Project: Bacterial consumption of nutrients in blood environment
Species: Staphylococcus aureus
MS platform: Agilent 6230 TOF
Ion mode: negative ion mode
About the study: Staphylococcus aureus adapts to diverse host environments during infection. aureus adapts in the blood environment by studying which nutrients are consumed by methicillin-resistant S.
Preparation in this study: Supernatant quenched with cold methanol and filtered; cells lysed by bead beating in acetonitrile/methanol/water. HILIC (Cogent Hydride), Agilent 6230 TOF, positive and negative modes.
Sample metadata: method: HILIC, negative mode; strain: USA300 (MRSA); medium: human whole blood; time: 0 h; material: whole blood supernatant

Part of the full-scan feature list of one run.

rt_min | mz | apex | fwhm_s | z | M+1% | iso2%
22.73 | 196.947 | 9.7e3 | 5 | - | - | -
22.73 | 206.955 | 6.9e3 | 10 | - | - | -
22.78 | 444.895 | 9.5e3 | 9 | - | - | -
22.78 | 262.928 | 8.9e3 | 9 | - | - | -
22.78 | 240.935 | 8.5e3 | 13 | - | - | -
22.78 | 252.935 | 6.8e3 | 11 | - | - | -
22.79 | 212.958 | 1.4e4 | 14 | - | - | -
22.79 | 1022.567 | 9.0e3 | 13 | - | - | -
22.79 | 490.867 | 6.3e3 | 23 | - | - | -
22.84 | 211.962 | 1.0e4 | 13 | - | - | -
22.84 | 500.853 | 7.3e3 | 42 | - | - | -
22.86 | 160.974 | 1.1e4 | 391 | - | - | -
22.86 | 312.909 | 7.9e3 | 10 | - | - | -
22.86 | 446.874 | 6.8e3 | 9 | - | - | -
22.88 | 440.878 | 8.4e3 | 26 | - | - | -
22.89 | 211.959 | 1.0e4 | 10 | - | - | -
22.91 | 283.001 | 6.1e3 | 46 | - | - | -
22.93 | 155.008 | 3.2e4 | 15 | - | - | -
22.93 | 582.850 | 6.5e3 | 8 | - | - | -
22.93 | 528.840 | 6.2e3 | 11 | - | - | -
22.96 | 368.899 | 1.4e4 | 114 | - | - | -
22.98 | 276.924 | 7.3e3 | 32 | - | - | -
22.98 | 186.971 | 6.8e3 | 12 | - | - | -
22.99 | 209.933 | 1.9e4 | 10 | - | - | -
22.99 | 209.969 | 1.7e4 | 10 | - | - | -
22.99 | 196.949 | 9.6e3 | 13 | - | - | -
23.01 | 240.934 | 8.4e3 | 10 | - | - | -
23.01 | 398.903 | 7.6e3 | 14 | - | - | -
23.03 | 212.955 | 1.3e4 | 8 | - | - | -
23.03 | 338.901 | 6.9e3 | 92 | - | - | -
23.03 | 454.854 | 6.7e3 | 17 | - | - | -
23.04 | 258.921 | 8.4e3 | 6 | - | - | -
23.04 | 294.893 | 8.1e3 | 22 | - | - | -
23.04 | 175.963 | 7.7e3 | 9 | - | - | -
23.04 | 505.879 | 6.6e3 | 53 | - | - | -
23.06 | 424.891 | 7.1e3 | 37 | - | - | -
23.08 | 486.872 | 8.5e3 | 11 | - | - | -
23.09 | 90.130 | 1.7e4 | 28 | - | - | -
23.09 | 284.944 | 6.7e3 | 6 | - | - | -
23.11 | 252.931 | 6.5e3 | 18 | - | - | -
23.16 | 186.975 | 7.6e3 | 8 | - | - | -
23.18 | 482.859 | 6.7e3 | 14 | - | - | -
23.19 | 466.876 | 7.1e3 | 9 | - | - | -
23.21 | 352.911 | 7.5e3 | 10 | - | - | -
23.21 | 400.900 | 7.2e3 | 49 | - | - | -
23.21 | 258.923 | 7.2e3 | 14 | - | - | -
23.23 | 289.941 | 1.0e4 | 76 | - | - | -
23.23 | 528.839 | 6.7e3 | 23 | - | - | -
23.26 | 362.881 | 1.4e4 | 25 | - | - | -
23.26 | 462.850 | 7.1e3 | 52 | - | - | -
23.28 | 362.933 | 8.1e3 | 8 | - | - | -
23.28 | 464.848 | 6.8e3 | 48 | - | - | -
23.29 | 175.967 | 7.0e3 | 33 | - | - | -
23.31 | 500.853 | 6.9e3 | 28 | - | - | -
23.33 | 196.949 | 9.4e3 | 7 | - | - | -
23.34 | 522.830 | 8.0e3 | 43 | - | - | -
23.34 | 352.917 | 7.6e3 | 6 | - | - | -
23.36 | 209.955 | 1.8e4 | 12 | - | - | -
23.38 | 322.922 | 8.0e3 | 94 | - | - | -
23.39 | 137.007 | 7.4e3 | 87 | - | - | -
23.39 | 490.871 | 7.1e3 | 24 | - | - | -
23.48 | 90.129 | 1.7e4 | 10 | - | - | -
23.48 | 486.867 | 8.3e3 | 21 | - | - | -
23.49 | 550.852 | 7.9e3 | 8 | - | - | -
23.53 | 212.958 | 1.5e4 | 41 | - | - | -
23.53 | 240.932 | 1.0e4 | 47 | - | - | -
23.53 | 362.934 | 9.1e3 | 10 | - | - | -
23.53 | 582.842 | 6.2e3 | 42 | - | - | -
23.56 | 424.884 | 6.2e3 | 29 | - | - | -
23.59 | 1021.645 | 1.2e4 | 11 | - | - | -
23.59 | 462.850 | 6.3e3 | 23 | - | - | -
23.61 | 155.006 | 3.7e4 | 18 | - | - | -
23.63 | 195.937 | 6.2e3 | 20 | - | - | -
23.66 | 209.956 | 1.7e4 | 6 | - | - | -
23.66 | 474.876 | 7.4e3 | 17 | - | - | -
23.66 | 448.861 | 6.4e3 | 22 | - | - | -
23.68 | 368.898 | 1.2e4 | 20 | - | - | -
23.68 | 470.867 | 6.5e3 | 42 | - | - | -
23.69 | 290.938 | 1.2e4 | 56 | - | - | -
23.69 | 222.950 | 6.4e3 | 5 | - | - | -
23.71 | 90.134 | 1.7e4 | 14 | - | - | -
23.73 | 360.887 | 6.8e3 | 28 | - | - | -
23.73 | 490.873 | 6.3e3 | 13 | - | - | -
23.74 | 258.920 | 7.0e3 | 15 | - | - | -
23.76 | 294.893 | 8.5e3 | 12 | - | - | -
23.76 | 205.960 | 7.4e3 | 23 | - | - | -
23.78 | 252.937 | 7.0e3 | 28 | - | - | -
23.79 | 424.893 | 7.2e3 | 13 | - | - | -
23.84 | 294.948 | 9.8e3 | 7 | - | - | -
23.86 | 454.857 | 6.2e3 | 13 | - | - | -
23.88 | 236.945 | 7.2e3 | 9 | - | - | -
